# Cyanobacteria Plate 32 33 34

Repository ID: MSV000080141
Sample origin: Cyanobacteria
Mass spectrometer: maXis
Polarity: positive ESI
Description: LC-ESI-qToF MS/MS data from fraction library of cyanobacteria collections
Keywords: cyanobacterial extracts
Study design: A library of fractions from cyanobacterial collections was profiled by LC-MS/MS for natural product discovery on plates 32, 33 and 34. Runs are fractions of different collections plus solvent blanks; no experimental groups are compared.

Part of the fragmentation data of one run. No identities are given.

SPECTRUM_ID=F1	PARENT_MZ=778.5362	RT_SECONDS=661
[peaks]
117.0918 (313)
389.2500 (296)
433.2841 (168)
447.2937 (300)
491.3217 (261)
505.3374 (353)
549.3629 (224)
550.3619 (197)
563.3764 (363)
593.3893 (171)
607.4036 (458)
608.4076 (167)
621.4216 (251)
651.4311 (237)
665.4473 (256)
679.4604 (254)
709.4753 (246)
723.4879 (467)
767.5125 (255)
772.7808 (188)
773.0399 (169)
775.0331 (252)
776.0266 (228)
776.2708 (313)
776.5264 (200)
776.7684 (262)
777.0350 (276)
778.5375 (999)

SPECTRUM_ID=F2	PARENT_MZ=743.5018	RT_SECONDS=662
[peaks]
115.0771 (168)
117.0911 (162)
173.1163 (118)
175.1317 (168)
331.2136 (152)
389.2502 (130)
433.2779 (141)
447.2971 (205)
491.3225 (196)
504.3311 (137)
505.3354 (170)
549.3637 (149)
563.3757 (297)
607.4041 (266)
621.4204 (271)
651.4278 (118)
665.4451 (287)
679.4630 (208)
680.4646 (113)
709.4717 (135)
723.4936 (145)
737.0264 (114)
737.4988 (219)
739.9989 (118)
740.2482 (118)
741.0251 (145)
741.7632 (161)
743.5029 (999)

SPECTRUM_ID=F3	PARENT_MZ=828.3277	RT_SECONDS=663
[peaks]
115.0762 (399)
117.0906 (519)
161.1167 (999)
173.1184 (832)
175.1330 (687)
219.1585 (430)
231.1563 (370)
233.1730 (341)
447.2930 (451)
491.3191 (468)
505.3336 (456)
549.3636 (554)
563.3737 (409)
593.3949 (685)
607.4004 (494)
651.4309 (531)
665.4441 (540)
709.4708 (464)
721.4717 (340)
723.4854 (881)
753.4969 (523)
767.5135 (537)
768.5173 (363)
781.5274 (366)
825.5538 (583)
825.8160 (343)
826.0643 (743)
826.5601 (592)

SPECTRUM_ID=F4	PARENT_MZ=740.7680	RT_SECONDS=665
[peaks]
117.0904 (378)
161.1162 (444)
173.1174 (298)
175.1326 (437)
389.2523 (392)
433.2768 (492)
447.2919 (382)
491.3184 (564)
505.3332 (679)
539.3461 (297)
540.3513 (311)
549.3604 (470)
563.3729 (872)
598.3919 (421)
607.3998 (630)
608.4068 (343)
619.3979 (377)
621.4184 (999)
622.4209 (304)
651.4264 (364)
665.4442 (656)
679.4578 (546)
709.4693 (515)
723.4904 (601)
737.5045 (728)
737.7498 (396)
737.9932 (306)
738.4991 (385)

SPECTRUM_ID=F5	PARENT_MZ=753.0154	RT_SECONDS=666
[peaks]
97.0665 (387)
103.0757 (409)
115.0745 (620)
117.0901 (489)
161.1169 (489)
173.1176 (457)
175.1331 (688)
219.1598 (608)
233.1767 (710)
460.8007 (359)
505.3332 (552)
549.3606 (513)
550.3656 (413)
563.3738 (752)
607.3984 (999)
619.3980 (385)
651.4301 (363)
665.4443 (393)
679.4564 (457)
723.4886 (423)
724.4753 (399)
737.5060 (377)
738.5093 (365)
748.7555 (365)
750.5173 (445)
750.7535 (957)
751.2493 (535)
753.0131 (648)

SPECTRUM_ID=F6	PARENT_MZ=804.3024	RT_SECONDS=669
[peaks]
115.0744 (138)
117.0910 (389)
175.1325 (188)
233.1746 (203)
447.2907 (197)
491.3168 (160)
505.3323 (208)
549.3587 (308)
563.3763 (165)
593.3887 (179)
607.4036 (265)
621.4190 (210)
651.4294 (222)
665.4420 (327)
709.4694 (251)
723.4850 (279)
754.5026 (146)
767.5074 (251)
781.5275 (221)
799.7989 (171)
800.0428 (196)
800.5453 (168)
801.5500 (172)
801.7899 (327)
802.0427 (152)
802.2874 (190)
802.5584 (334)
804.3041 (999)

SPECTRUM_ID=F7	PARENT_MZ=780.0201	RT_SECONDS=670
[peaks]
117.0904 (180)
161.1172 (128)
173.1145 (152)
175.1325 (226)
233.1757 (140)
433.2704 (108)
447.2899 (107)
511.3302 (108)
549.3577 (193)
563.3740 (232)
607.4014 (148)
608.4036 (119)
621.4191 (137)
665.4429 (217)
666.4510 (111)
679.4592 (162)
709.4667 (152)
723.4825 (171)
773.0347 (130)
774.2742 (110)
776.2622 (218)
776.5189 (164)
777.0334 (128)
777.2889 (234)
777.5387 (196)
777.7906 (211)
778.2821 (263)
780.0244 (999)

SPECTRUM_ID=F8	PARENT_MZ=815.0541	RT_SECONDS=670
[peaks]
99.0797 (230)
115.0758 (334)
117.0907 (522)
161.1183 (488)
173.1148 (396)
175.1315 (291)
244.1652 (233)
389.2523 (312)
433.2737 (243)
491.3173 (248)
505.3306 (256)
535.3416 (233)
549.3589 (361)
563.3708 (380)
607.4027 (290)
651.4223 (440)
652.4330 (245)
665.4399 (376)
709.4651 (296)
723.4769 (319)
753.4872 (347)
754.5005 (269)
811.5389 (502)
812.5375 (266)
812.7883 (627)
813.0425 (618)
813.2931 (419)
815.0554 (999)

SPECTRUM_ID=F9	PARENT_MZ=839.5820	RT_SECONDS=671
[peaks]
115.0744 (589)
117.0920 (320)
175.1332 (564)
179.1150 (291)
389.2445 (262)
505.3289 (342)
535.3436 (345)
549.3577 (732)
562.3669 (297)
563.3730 (337)
584.3705 (306)
593.3849 (323)
607.4020 (545)
621.4163 (299)
651.4230 (413)
665.4430 (618)
695.4487 (378)
709.4689 (594)
723.4787 (447)
753.5004 (267)
767.5114 (317)
768.5052 (259)
781.5265 (320)
836.5639 (312)
837.0666 (378)
837.5679 (333)
838.0631 (367)
839.5764 (999)

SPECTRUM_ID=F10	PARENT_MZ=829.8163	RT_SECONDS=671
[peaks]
103.0744 (409)
115.0751 (391)
117.0903 (485)
161.1159 (630)
173.1161 (486)
179.1149 (435)
219.1580 (340)
433.2758 (375)
491.3156 (558)
549.3560 (618)
593.3829 (611)
607.4009 (668)
621.4185 (339)
651.4249 (420)
665.4382 (573)
709.4651 (413)
723.4842 (358)
753.5025 (329)
767.5140 (414)
781.5334 (367)
811.5336 (323)
824.3194 (341)
825.5536 (368)
827.3020 (358)
827.5452 (475)
827.8073 (307)
828.0822 (459)
829.8223 (999)

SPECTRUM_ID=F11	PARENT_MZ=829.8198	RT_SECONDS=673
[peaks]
115.0769 (275)
117.0908 (409)
161.1183 (448)
173.1170 (419)
219.1608 (357)
233.1752 (319)
433.2787 (492)
491.3199 (318)
535.3466 (336)
593.3886 (381)
607.4020 (537)
651.4290 (393)
652.4286 (277)
665.4509 (471)
709.4695 (438)
723.4841 (598)
768.5197 (288)
811.5270 (446)
816.0390 (302)
825.5574 (413)
826.3058 (402)
827.0716 (354)
827.0809 (438)
827.3065 (564)
827.5559 (473)
827.8036 (446)
828.0615 (363)
829.8215 (999)

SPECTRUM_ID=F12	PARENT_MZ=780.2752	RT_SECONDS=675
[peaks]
115.0754 (129)
117.0901 (283)
157.1063 (125)
433.2745 (168)
491.3199 (162)
505.3322 (145)
549.3641 (196)
563.3731 (141)
593.3898 (132)
607.4035 (201)
621.4173 (180)
637.4145 (145)
651.4267 (237)
665.4472 (274)
666.4445 (126)
679.4589 (209)
709.4656 (146)
723.4868 (197)
767.5122 (128)
776.2669 (156)
776.5278 (237)
776.7761 (230)
777.0502 (174)
777.5406 (155)
777.8003 (132)
778.2830 (304)
778.5370 (525)
780.2759 (999)

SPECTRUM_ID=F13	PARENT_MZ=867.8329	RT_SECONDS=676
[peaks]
161.1170 (262)
173.1173 (293)
175.1340 (274)
497.3267 (217)
549.3642 (255)
555.3704 (431)
561.3623 (261)
562.3777 (227)
593.2760 (245)
593.3835 (295)
607.4022 (395)
651.4271 (245)
664.4283 (209)
665.4442 (242)
709.4697 (256)
723.4844 (263)
753.4990 (266)
825.5573 (372)
853.0783 (220)
861.8477 (222)
864.6044 (293)
865.0988 (241)
865.3533 (246)
865.6096 (346)
865.8521 (491)
866.0909 (999)
866.2531 (365)
867.8356 (945)

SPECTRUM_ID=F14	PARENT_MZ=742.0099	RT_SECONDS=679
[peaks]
103.0751 (416)
117.0914 (420)
175.1347 (447)
186.1213 (467)
233.1756 (595)
273.1844 (412)
389.2500 (502)
447.2948 (609)
505.3345 (472)
540.3483 (451)
549.3589 (649)
563.3743 (707)
607.4058 (446)
621.4211 (794)
651.4248 (510)
665.4440 (616)
679.4639 (676)
709.4661 (416)
723.4866 (455)
736.5063 (467)
737.5063 (480)
737.7571 (393)
738.5150 (609)
739.4974 (617)
739.7458 (999)
740.0005 (705)
740.2492 (442)
742.0097 (720)

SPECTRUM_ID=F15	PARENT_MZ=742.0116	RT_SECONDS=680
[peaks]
115.0761 (246)
117.0908 (320)
173.1185 (359)
175.1338 (400)
447.2910 (584)
448.2947 (296)
491.3200 (359)
505.3339 (331)
549.3614 (366)
563.3780 (415)
575.3839 (275)
593.3867 (318)
607.4032 (618)
621.4171 (807)
651.4279 (302)
665.4445 (430)
679.4582 (407)
709.4719 (370)
723.4874 (475)
724.4868 (267)
737.5064 (403)
737.7476 (265)
738.5032 (282)
739.4955 (350)
739.7459 (481)
739.9979 (451)
740.5106 (320)
742.0092 (999)

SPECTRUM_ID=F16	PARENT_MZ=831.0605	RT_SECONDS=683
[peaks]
103.0759 (119)
117.0918 (143)
161.1178 (183)
173.1159 (126)
175.1337 (128)
491.3196 (165)
549.3636 (136)
563.3771 (123)
593.3880 (125)
607.4044 (193)
637.4195 (119)
651.4299 (200)
665.4424 (156)
709.4700 (136)
723.4877 (281)
767.5197 (192)
781.5273 (276)
816.5355 (150)
825.5562 (131)
827.3137 (169)
827.5657 (158)
828.0817 (125)
828.3290 (236)
828.5709 (152)
828.5798 (124)
828.8309 (121)
829.3187 (326)
831.0607 (999)

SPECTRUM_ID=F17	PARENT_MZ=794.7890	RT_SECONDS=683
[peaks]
115.0754 (501)
117.0917 (473)
161.1171 (539)
173.1185 (471)
175.1335 (548)
233.1751 (421)
433.2764 (515)
475.3021 (356)
482.3162 (332)
491.3258 (396)
505.3350 (420)
549.3604 (914)
563.3785 (397)
607.4047 (530)
621.4208 (448)
665.4482 (545)
679.4600 (400)
695.4584 (340)
709.4692 (490)
723.4859 (481)
767.5112 (591)
779.7789 (340)
780.0229 (427)
790.7820 (483)
792.5482 (337)
792.7943 (744)
793.0492 (857)
794.7890 (999)

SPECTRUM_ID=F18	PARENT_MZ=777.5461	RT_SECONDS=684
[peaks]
117.0911 (605)
173.1170 (569)
233.1749 (700)
389.2498 (702)
447.2931 (666)
491.3199 (577)
505.3354 (522)
533.3406 (535)
535.3461 (488)
549.3610 (819)
563.3766 (674)
594.3868 (473)
607.4039 (999)
621.4212 (863)
651.4377 (630)
665.4458 (802)
666.4520 (567)
679.4585 (798)
709.4709 (916)
723.4886 (726)
737.5073 (535)
774.7722 (475)
775.0354 (602)
775.2869 (719)
775.5382 (794)
775.8024 (636)
776.0196 (800)
777.5444 (904)

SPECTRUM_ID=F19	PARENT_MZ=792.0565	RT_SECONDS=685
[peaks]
115.0746 (727)
117.0909 (503)
161.1177 (395)
219.1593 (479)
375.2376 (518)
389.2565 (390)
447.2942 (666)
491.3240 (700)
535.3510 (521)
549.3608 (710)
563.3760 (467)
593.3908 (606)
607.4033 (999)
608.4080 (427)
613.9016 (454)
621.4218 (532)
665.4442 (601)
666.4482 (404)
679.4606 (424)
709.4754 (726)
723.4910 (736)
724.4866 (703)
767.5173 (670)
781.5243 (537)
789.0374 (401)
789.7941 (901)
790.5319 (730)
792.0601 (615)

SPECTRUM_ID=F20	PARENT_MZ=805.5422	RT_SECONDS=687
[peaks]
117.0916 (169)
175.1338 (131)
389.2524 (77)
433.2751 (77)
447.2932 (85)
491.3204 (98)
505.3332 (101)
549.3618 (172)
563.3769 (136)
593.3870 (122)
607.4033 (221)
621.4206 (136)
651.4289 (122)
665.4476 (230)
679.4607 (121)
709.4713 (150)
723.4886 (107)
767.5128 (83)
768.5175 (85)
781.5299 (89)
801.7866 (114)
802.0415 (91)
802.5532 (116)
802.8121 (214)
803.0630 (198)
803.3159 (108)
803.8030 (400)
805.5433 (999)

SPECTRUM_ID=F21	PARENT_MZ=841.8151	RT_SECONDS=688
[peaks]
113.0604 (102)
115.0747 (120)
117.0905 (143)
161.1183 (129)
175.1322 (124)
417.2629 (105)
505.3354 (112)
549.3577 (130)
564.3868 (106)
607.4020 (142)
651.4380 (118)
665.4448 (154)
709.4705 (112)
723.4889 (133)
737.5120 (104)
739.4786 (108)
767.5090 (116)
805.2930 (110)
836.5700 (145)
838.0579 (102)
838.3165 (120)
838.5593 (141)
838.8075 (141)
839.0760 (166)
839.3317 (236)
839.5872 (260)
839.8418 (181)
841.8154 (999)

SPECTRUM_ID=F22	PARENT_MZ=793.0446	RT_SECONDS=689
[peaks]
173.1161 (316)
175.1347 (350)
219.1610 (236)
241.1389 (220)
389.2500 (223)
433.2771 (312)
447.2902 (280)
491.3213 (297)
505.3324 (272)
540.3513 (221)
549.3610 (435)
593.3892 (283)
605.3845 (232)
607.3996 (307)
651.4272 (266)
665.4431 (575)
709.4684 (262)
723.4835 (349)
767.5134 (383)
779.7667 (246)
780.0297 (267)
781.5248 (312)
789.5404 (295)
790.5342 (481)
790.7788 (341)
791.0283 (395)
791.2787 (442)
793.0463 (999)

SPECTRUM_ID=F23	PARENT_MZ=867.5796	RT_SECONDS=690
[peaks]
115.0760 (164)
117.0902 (260)
147.1018 (145)
173.1174 (166)
175.1320 (201)
389.2505 (151)
533.2542 (160)
549.3578 (167)
592.2661 (277)
593.2732 (307)
593.3862 (147)
607.4014 (207)
651.4299 (225)
665.4462 (207)
679.4579 (163)
695.4546 (205)
723.4908 (183)
767.5118 (208)
811.5383 (146)
825.5480 (180)
863.8303 (165)
864.0682 (181)
864.5910 (152)
864.8478 (223)
865.1011 (168)
865.6025 (197)
865.8435 (393)
867.5829 (999)

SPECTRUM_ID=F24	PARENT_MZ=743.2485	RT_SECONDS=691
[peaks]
117.0897 (96)
173.1165 (108)
175.1310 (133)
215.1457 (105)
233.1761 (102)
389.2530 (98)
433.2785 (115)
447.2946 (206)
491.3152 (105)
505.3363 (180)
549.3620 (160)
563.3755 (239)
607.3994 (186)
608.4077 (92)
621.4219 (260)
622.4197 (117)
634.4260 (102)
651.4295 (157)
665.4448 (177)
679.4612 (138)
709.4728 (118)
723.4853 (262)
737.5003 (177)
739.7485 (181)
739.9980 (237)
740.2430 (106)
740.7592 (94)
743.2503 (999)

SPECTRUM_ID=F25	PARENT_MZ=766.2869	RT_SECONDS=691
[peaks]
117.0905 (713)
161.1153 (414)
175.1320 (619)
233.1743 (427)
389.2484 (627)
447.2927 (592)
453.2902 (455)
482.3125 (530)
491.3182 (668)
505.3358 (654)
549.3582 (799)
563.3757 (894)
569.3793 (418)
593.3879 (475)
607.3998 (880)
621.4190 (782)
651.4261 (660)
665.4431 (751)
679.4598 (690)
709.4661 (390)
723.4880 (752)
724.4923 (434)
762.2860 (418)
763.0227 (402)
763.2758 (404)
763.7725 (633)
764.0255 (549)
766.2842 (999)

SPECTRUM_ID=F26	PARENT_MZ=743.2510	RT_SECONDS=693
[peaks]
117.0906 (207)
175.1341 (119)
233.1765 (97)
389.2545 (158)
433.2787 (107)
447.2954 (228)
489.3227 (96)
505.3366 (230)
518.3369 (134)
549.3594 (178)
550.3668 (120)
561.3540 (116)
563.3789 (167)
593.3879 (113)
598.3993 (92)
621.4210 (239)
651.4300 (174)
665.4459 (176)
666.4481 (95)
679.4609 (126)
709.4734 (119)
723.4868 (142)
724.4926 (101)
737.4985 (135)
737.7585 (123)
739.7441 (211)
739.9969 (124)
743.2517 (999)

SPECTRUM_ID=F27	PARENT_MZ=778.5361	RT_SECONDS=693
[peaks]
117.0912 (287)
157.1255 (278)
175.1342 (554)
205.1428 (291)
375.2383 (276)
389.2548 (287)
424.2638 (287)
447.2915 (328)
491.3166 (596)
505.3352 (298)
535.3496 (311)
549.3615 (403)
563.3822 (325)
593.3863 (473)
607.4054 (382)
621.4149 (431)
665.4438 (463)
680.4580 (291)
709.4684 (331)
723.4946 (699)
737.4953 (363)
774.0274 (378)
776.0223 (454)
776.2693 (578)
776.5209 (720)
776.7697 (519)
777.0304 (999)
778.5396 (860)

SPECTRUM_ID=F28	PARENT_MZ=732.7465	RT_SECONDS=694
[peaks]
117.0919 (820)
219.1603 (348)
233.1736 (385)
237.1584 (331)
331.2090 (389)
375.2327 (437)
389.2504 (721)
431.7813 (353)
447.2963 (417)
482.3176 (359)
489.3198 (401)
491.3268 (764)
505.3349 (889)
549.3649 (674)
563.3754 (765)
593.3832 (437)
607.4034 (732)
621.4198 (568)
622.4252 (347)
665.4445 (700)
666.4458 (431)
679.4624 (665)
723.4877 (444)
728.9919 (507)
730.4925 (363)
730.7603 (552)
730.9986 (999)
732.7477 (967)

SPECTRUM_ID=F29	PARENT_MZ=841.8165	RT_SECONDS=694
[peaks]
117.0908 (198)
175.1343 (144)
233.1758 (148)
288.1939 (146)
447.2937 (147)
505.3405 (155)
535.3453 (151)
549.3636 (173)
563.3786 (137)
607.4003 (244)
651.4288 (148)
652.4381 (142)
665.4492 (216)
709.4765 (168)
723.4885 (210)
753.4999 (136)
767.5148 (245)
781.5360 (229)
805.3013 (177)
805.5573 (159)
825.5619 (194)
838.5653 (150)
838.8130 (187)
839.3391 (198)
839.5839 (251)
839.8536 (151)
840.0938 (135)
841.8168 (999)

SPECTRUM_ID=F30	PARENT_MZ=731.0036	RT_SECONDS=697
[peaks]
117.0908 (607)
175.1315 (698)
233.1740 (332)
331.2097 (426)
389.2516 (531)
447.2918 (535)
482.3151 (436)
491.3160 (452)
505.3352 (640)
506.3379 (337)
547.3625 (375)
549.3607 (526)
563.3729 (999)
607.4023 (516)
621.4200 (557)
622.4214 (352)
665.4448 (631)
666.4539 (330)
679.4587 (412)
723.4833 (353)
726.7439 (482)
726.9863 (443)
728.4870 (449)
728.7394 (792)
728.9930 (757)
729.2330 (364)
729.5003 (411)
731.0048 (698)

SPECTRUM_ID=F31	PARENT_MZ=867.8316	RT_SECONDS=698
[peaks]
115.0741 (97)
117.0922 (105)
173.1149 (105)
219.1572 (112)
291.2114 (106)
533.2546 (231)
535.3436 (110)
549.3596 (93)
592.2687 (209)
593.2746 (999)
593.3795 (120)
594.2800 (161)
607.3988 (124)
665.4432 (99)
709.4711 (121)
723.4830 (113)
767.5123 (118)
781.5245 (94)
812.5347 (103)
864.0975 (112)
864.8613 (166)
865.1000 (191)
865.3495 (141)
865.5986 (94)
865.8433 (289)
866.0948 (497)
866.2591 (173)
867.8348 (514)

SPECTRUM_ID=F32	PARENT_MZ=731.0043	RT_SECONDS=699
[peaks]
173.1149 (425)
175.1323 (416)
219.1584 (341)
331.2106 (363)
402.2593 (392)
433.2773 (384)
447.2928 (900)
491.3213 (531)
505.3330 (591)
549.3616 (548)
563.3755 (999)
564.3780 (322)
607.4028 (562)
621.4204 (655)
655.4423 (374)
665.4412 (575)
679.4584 (657)
680.4615 (311)
723.4843 (427)
724.4973 (367)
727.2447 (338)
727.8661 (349)
728.4843 (653)
728.7419 (676)
728.9877 (666)
729.2410 (612)
729.4997 (378)
731.0023 (862)

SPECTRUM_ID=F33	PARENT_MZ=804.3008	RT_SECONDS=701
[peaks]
115.0758 (347)
117.0917 (237)
175.1319 (211)
389.2502 (235)
433.2780 (219)
447.2932 (212)
491.3186 (319)
505.3335 (282)
533.3478 (215)
549.3600 (327)
563.3796 (299)
593.3866 (212)
607.3995 (366)
621.4163 (322)
651.4303 (296)
665.4443 (328)
679.4597 (348)
709.4731 (273)
723.4836 (252)
767.5123 (255)
781.5272 (347)
798.3088 (197)
801.5356 (193)
801.7881 (592)
802.0353 (463)
802.2917 (417)
802.5407 (309)
804.3037 (999)

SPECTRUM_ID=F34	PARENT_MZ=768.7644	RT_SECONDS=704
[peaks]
97.0642 (74)
117.0902 (130)
175.1326 (84)
389.2528 (82)
433.2779 (80)
505.3347 (127)
533.3466 (74)
549.3623 (115)
562.3673 (77)
563.3743 (124)
569.3763 (78)
593.3865 (82)
607.4009 (164)
621.4149 (142)
651.4297 (87)
665.4456 (148)
679.4617 (89)
709.4675 (109)
723.4866 (137)
737.5015 (83)
762.0269 (86)
763.2684 (74)
765.2659 (140)
765.5152 (138)
766.0211 (74)
766.2819 (85)
766.5388 (105)
768.7668 (999)

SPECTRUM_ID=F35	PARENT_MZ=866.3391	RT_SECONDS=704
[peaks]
117.0901 (370)
173.1152 (240)
179.1147 (220)
219.1578 (262)
433.2766 (244)
475.3045 (241)
491.3192 (217)
519.3230 (216)
549.3585 (254)
579.3741 (301)
592.2646 (330)
593.2744 (500)
593.3811 (318)
607.4016 (411)
621.4178 (251)
651.4266 (293)
665.4391 (237)
695.4476 (322)
709.4654 (285)
710.4746 (253)
753.4976 (250)
767.5049 (360)
830.7988 (272)
860.8282 (239)
864.0822 (396)
864.3284 (226)
864.6012 (620)
866.3511 (999)

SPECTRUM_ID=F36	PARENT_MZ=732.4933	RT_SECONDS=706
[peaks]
117.0907 (174)
175.1338 (292)
186.1234 (183)
244.1650 (192)
389.2492 (249)
433.2812 (219)
447.2931 (339)
488.8140 (136)
491.3223 (222)
505.3344 (264)
506.3356 (134)
547.3542 (186)
549.3603 (268)
563.3774 (333)
607.4017 (185)
621.4203 (339)
622.4203 (222)
656.4258 (136)
665.4420 (366)
666.4422 (136)
679.4584 (217)
723.4854 (300)
726.9924 (140)
728.7384 (136)
728.9905 (280)
729.2349 (240)
730.7615 (162)
732.4979 (999)

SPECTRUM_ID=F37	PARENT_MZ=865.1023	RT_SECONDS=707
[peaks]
117.0915 (750)
161.1178 (688)
173.1178 (619)
175.1306 (563)
503.3214 (501)
533.2573 (606)
555.3597 (498)
592.2641 (775)
593.2719 (908)
607.4045 (611)
637.4045 (512)
651.4271 (820)
652.4316 (523)
665.4418 (778)
679.4498 (498)
695.4544 (594)
753.4952 (617)
767.5201 (999)
768.5212 (538)
782.5367 (637)
811.5461 (744)
825.5582 (501)
839.5717 (557)
860.6019 (538)
861.5771 (591)
861.8649 (521)
862.5902 (871)
863.5983 (660)

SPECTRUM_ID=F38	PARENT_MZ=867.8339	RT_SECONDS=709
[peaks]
533.2567 (235)
534.2596 (43)
592.2695 (286)
593.2785 (999)
594.2798 (145)
867.8352 (22)

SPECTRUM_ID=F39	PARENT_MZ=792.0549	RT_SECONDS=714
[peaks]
117.0919 (764)
157.1037 (509)
161.1159 (597)
173.1158 (489)
175.1334 (628)
219.1600 (592)
389.2478 (481)
447.2902 (999)
505.3364 (648)
549.3603 (572)
563.3796 (539)
593.3881 (547)
607.4025 (871)
621.4206 (840)
651.4321 (715)
665.4410 (946)
679.4619 (554)
709.4721 (577)
723.4882 (631)
767.5117 (898)
781.5297 (865)
788.5500 (612)
788.7846 (490)
789.2817 (652)
789.5447 (547)
789.7966 (527)
790.5305 (583)
792.0566 (671)

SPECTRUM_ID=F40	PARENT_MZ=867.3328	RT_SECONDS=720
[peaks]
173.1167 (85)
175.1312 (55)
491.3172 (56)
533.2552 (250)
533.3445 (62)
534.2584 (65)
549.3618 (86)
592.2696 (291)
593.2767 (999)
593.3929 (60)
594.2805 (109)
621.4200 (68)
665.4442 (69)
679.4548 (64)
709.4793 (75)
723.4877 (86)
737.5019 (55)
753.4941 (70)
767.5193 (77)
811.5377 (63)
830.8177 (63)
831.0646 (72)
863.8312 (92)
864.6002 (77)
864.8599 (168)
865.3613 (61)
865.6096 (84)
867.3340 (462)

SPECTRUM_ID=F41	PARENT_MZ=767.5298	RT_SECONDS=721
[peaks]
117.0896 (203)
175.1333 (243)
186.1256 (199)
219.1579 (239)
375.2344 (213)
433.2801 (482)
447.2964 (246)
491.3203 (284)
505.3327 (442)
549.3658 (252)
563.3799 (432)
593.3885 (218)
607.4055 (431)
651.4307 (197)
665.4456 (385)
679.4599 (249)
709.4763 (227)
723.4877 (307)
737.4980 (204)
753.4996 (227)
763.5228 (292)
763.7761 (219)
765.0103 (192)
765.2641 (438)
765.5154 (719)
765.7682 (400)
766.0253 (346)
767.5311 (999)

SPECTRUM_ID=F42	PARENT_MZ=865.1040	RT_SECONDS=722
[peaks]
103.0759 (513)
115.0755 (969)
117.0913 (850)
143.1078 (536)
150.1006 (694)
161.1169 (463)
173.1152 (999)
175.1348 (486)
179.1171 (649)
219.1592 (525)
233.1739 (872)
375.2383 (588)
489.3088 (481)
491.3186 (459)
593.3859 (496)
651.4357 (783)
665.4409 (872)
723.4861 (617)
739.4833 (459)
753.4949 (917)
767.5123 (781)
768.5126 (436)
797.5286 (481)
812.5427 (525)
825.5584 (629)
863.0956 (481)
863.5748 (791)
865.1062 (692)

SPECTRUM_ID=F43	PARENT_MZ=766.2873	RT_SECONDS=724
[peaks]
117.0921 (881)
175.1323 (584)
389.2535 (407)
433.2790 (371)
447.2959 (663)
453.2915 (345)
491.3177 (502)
504.3291 (344)
505.3335 (681)
511.3407 (379)
535.3451 (321)
547.3582 (375)
549.3581 (558)
562.3716 (331)
563.3744 (556)
607.4030 (974)
621.4171 (674)
651.4285 (507)
665.4442 (999)
679.4576 (632)
680.4613 (455)
709.4733 (431)
721.4763 (328)
723.4878 (709)
724.4930 (346)
763.5292 (341)
764.0190 (500)
766.2887 (411)

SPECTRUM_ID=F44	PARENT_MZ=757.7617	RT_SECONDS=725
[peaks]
117.0903 (105)
157.1021 (105)
157.1235 (108)
175.1334 (156)
233.1767 (100)
331.2100 (103)
389.2539 (93)
447.2942 (154)
491.3219 (99)
505.3336 (186)
511.3255 (106)
549.3593 (119)
563.3751 (131)
607.4088 (95)
608.4144 (101)
621.4178 (134)
622.4214 (95)
665.4467 (163)
709.4698 (98)
723.4840 (92)
724.4908 (114)
743.2467 (91)
754.5094 (240)
754.7670 (133)
755.0125 (98)
755.2823 (115)
755.5303 (91)
757.7599 (999)

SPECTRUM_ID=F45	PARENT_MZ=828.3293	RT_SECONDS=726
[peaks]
117.0919 (566)
157.1026 (531)
161.1186 (521)
433.2780 (510)
491.3223 (440)
505.3346 (728)
535.3504 (400)
549.3610 (791)
563.3767 (673)
607.4070 (828)
621.4173 (444)
651.4303 (797)
665.4431 (785)
666.4489 (408)
709.4714 (750)
710.4769 (466)
723.4894 (823)
767.5110 (834)
781.5332 (475)
811.5352 (630)
824.3216 (445)
825.3102 (440)
825.5530 (689)
825.8174 (549)
826.0631 (708)
826.3148 (628)
826.5708 (635)
828.3267 (999)

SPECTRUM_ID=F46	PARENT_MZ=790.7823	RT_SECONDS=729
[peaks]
117.0907 (795)
175.1315 (882)
233.1748 (447)
331.2118 (440)
375.2401 (404)
433.2786 (576)
447.2950 (588)
475.3079 (389)
491.3199 (668)
504.3267 (413)
505.3337 (683)
511.3382 (497)
549.3597 (840)
563.3760 (555)
593.3911 (546)
607.4017 (936)
621.4185 (631)
651.4283 (752)
665.4434 (830)
679.4572 (501)
709.4708 (782)
723.4869 (838)
753.4960 (408)
767.5137 (582)
781.5262 (637)
788.5407 (413)
788.7939 (458)
790.7784 (999)

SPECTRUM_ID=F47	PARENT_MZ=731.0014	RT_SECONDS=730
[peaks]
115.0752 (370)
143.1082 (339)
175.1310 (588)
233.1733 (326)
389.2502 (295)
447.2950 (454)
482.3064 (378)
505.3315 (341)
533.3499 (300)
549.3618 (524)
563.3777 (441)
569.3768 (294)
576.3751 (360)
604.3930 (319)
607.3998 (458)
621.4178 (517)
665.4447 (505)
666.4487 (279)
677.4431 (375)
679.4594 (423)
680.4504 (356)
723.4828 (591)
727.2650 (285)
727.6624 (330)
728.4894 (319)
728.7391 (999)
728.9847 (594)
731.0035 (665)

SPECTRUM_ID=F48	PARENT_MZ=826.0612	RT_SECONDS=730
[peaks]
115.0754 (506)
117.0900 (579)
161.1187 (443)
173.1165 (345)
175.1324 (999)
179.1140 (345)
433.2791 (425)
491.3160 (385)
505.3312 (527)
533.3449 (365)
535.3444 (381)
540.3491 (377)
549.3618 (448)
593.3868 (437)
607.4008 (920)
651.4254 (364)
665.4451 (521)
666.4439 (361)
679.4554 (348)
709.4681 (596)
710.4674 (403)
723.4821 (399)
754.5029 (408)
767.5178 (484)
781.5211 (402)
805.2866 (389)
824.3141 (393)
826.0639 (397)

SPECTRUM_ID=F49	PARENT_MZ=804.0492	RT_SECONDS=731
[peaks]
161.1164 (290)
175.1317 (356)
237.1538 (271)
447.2896 (236)
491.3198 (232)
504.3236 (251)
505.3354 (293)
549.3573 (226)
563.3674 (278)
593.3840 (224)
607.3976 (210)
608.3972 (224)
621.4118 (263)
665.4471 (389)
679.4597 (219)
723.4815 (241)
767.5054 (203)
768.5124 (230)
798.5530 (225)
799.7847 (235)
800.0449 (425)
800.5517 (209)
801.5450 (272)
801.7850 (672)
802.0355 (485)
802.2904 (693)
802.5444 (282)
804.0499 (999)

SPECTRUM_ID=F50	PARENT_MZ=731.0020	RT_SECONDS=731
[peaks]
117.0896 (549)
215.1454 (300)
233.1760 (283)
375.2372 (429)
389.2501 (316)
390.2543 (275)
431.2816 (274)
433.2795 (480)
447.2937 (468)
491.3212 (648)
505.3347 (479)
549.3602 (448)
563.3768 (480)
607.4025 (451)
621.4204 (999)
622.4202 (277)
665.4434 (441)
679.4537 (396)
719.0706 (280)
723.4853 (330)
725.5002 (361)
726.7445 (275)
727.5114 (295)
728.4877 (481)
728.7397 (799)
728.9856 (787)
729.2414 (516)
731.0068 (901)

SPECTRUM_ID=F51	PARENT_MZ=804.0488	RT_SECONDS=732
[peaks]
115.0744 (381)
117.0910 (364)
175.1324 (420)
179.1162 (350)
447.2914 (325)
453.2930 (310)
505.3317 (525)
549.3548 (738)
563.3679 (554)
607.4012 (430)
621.4155 (252)
651.4282 (464)
665.4412 (676)
679.4575 (324)
709.4702 (252)
723.4868 (315)
754.4983 (268)
767.5050 (471)
781.5228 (349)
799.7910 (340)
800.0391 (290)
800.5363 (552)
801.5441 (489)
801.7864 (731)
802.0366 (721)
802.2839 (464)
802.5473 (257)
804.0486 (999)
